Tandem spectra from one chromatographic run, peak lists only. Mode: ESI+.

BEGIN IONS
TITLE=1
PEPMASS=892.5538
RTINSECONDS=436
817.539 7
816.487 4
563.107 4
473.240 5
472.241 6
471.233 10
451.247 12
450.254 12
449.255 50
446.320 5
370.301 27
369.296 100
311.297 5
227.202 4
222.136 4
177.114 6
159.098 5
151.097 8
END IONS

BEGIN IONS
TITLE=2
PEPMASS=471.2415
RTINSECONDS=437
451.249 100
392.368 50
391.331 63
389.249 69
375.213 63
298.250 59
219.993 72
211.171 66
209.111 81
195.119 59
194.165 84
177.159 63
177.114 59
158.937 63
142.940 56
135.047 69
121.101 63
113.132 75
END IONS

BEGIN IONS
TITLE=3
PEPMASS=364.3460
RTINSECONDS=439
359.258 30
347.323 24
323.070 28
250.088 100
243.098 22
233.081 25
232.077 69
232.025 30
206.077 36
205.077 46
202.067 61
183.837 30
177.066 24
163.074 33
151.100 42
106.037 28
105.032 36
END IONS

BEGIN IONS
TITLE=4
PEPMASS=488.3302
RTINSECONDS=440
454.360 2
413.324 2
408.368 7
393.344 7
392.344 25
391.983 2
391.341 100
242.262 3
226.232 3
196.125 7
195.120 15
177.114 4
169.014 2
146.996 2
133.084 4
END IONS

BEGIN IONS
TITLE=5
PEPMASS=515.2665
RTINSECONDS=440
515.263 100
513.346 4
463.278 2
437.394 4
436.397 8
392.338 2
391.343 13
371.245 2
331.084 2
261.144 2
239.147 3
181.145 2
177.090 3
168.103 2
160.948 2
142.937 4
105.037 2
101.061 2
END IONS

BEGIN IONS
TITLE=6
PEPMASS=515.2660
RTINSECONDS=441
515.260 100
513.348 6
481.417 5
437.407 6
436.397 24
434.847 5
412.305 5
411.319 6
409.192 5
391.343 10
295.199 5
285.202 7
283.267 5
178.113 5
151.098 5
142.937 8
107.008 5
105.037 4
END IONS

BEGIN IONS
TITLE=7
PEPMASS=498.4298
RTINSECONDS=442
496.418 28
481.406 5
480.395 38
479.392 100
415.327 15
413.327 6
330.309 7
329.304 6
285.279 14
283.174 31
241.252 12
221.140 9
198.230 5
197.231 6
195.117 7
192.150 5
177.111 23
133.085 26
END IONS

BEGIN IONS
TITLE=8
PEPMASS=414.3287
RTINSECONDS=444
414.326 100
397.300 8
333.999 10
317.298 13
313.201 11
295.252 8
211.241 13
193.064 13
167.069 13
147.082 16
133.086 11
107.071 13
END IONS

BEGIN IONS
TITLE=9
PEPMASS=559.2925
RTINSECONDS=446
559.287 100
541.382 6
539.404 6
481.427 7
480.433 10
452.342 6
436.346 6
422.327 7
398.208 7
303.226 6
289.238 6
249.152 6
214.155 8
207.055 6
175.135 6
173.988 6
142.937 11
126.936 6
END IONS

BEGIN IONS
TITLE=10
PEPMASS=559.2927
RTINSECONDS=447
559.287 100
482.438 5
481.430 4
481.262 3
480.423 16
476.930 3
455.328 3
435.364 5
435.299 3
411.306 5
362.873 3
335.735 3
331.175 3
309.283 5
291.725 3
283.178 3
240.092 3
193.039 3
END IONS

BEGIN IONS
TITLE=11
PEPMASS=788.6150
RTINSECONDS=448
788.608 100
787.022 2
785.567 3
772.578 3
771.585 12
405.318 3
348.285 3
347.280 5
309.231 2
289.235 7
249.205 3
233.172 6
231.195 21
175.130 6
174.156 3
173.152 19
117.088 2
115.111 6
END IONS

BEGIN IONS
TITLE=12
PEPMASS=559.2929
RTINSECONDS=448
559.288 100
556.441 4
526.689 3
525.262 2
481.426 6
480.422 8
479.389 2
479.221 2
472.300 3
455.331 3
439.330 2
347.253 4
319.193 3
272.188 2
265.101 4
195.052 2
169.159 3
131.007 3
END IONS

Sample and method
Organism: Homo sapiens
Mass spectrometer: maXis
Sample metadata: material: skin swab
Project: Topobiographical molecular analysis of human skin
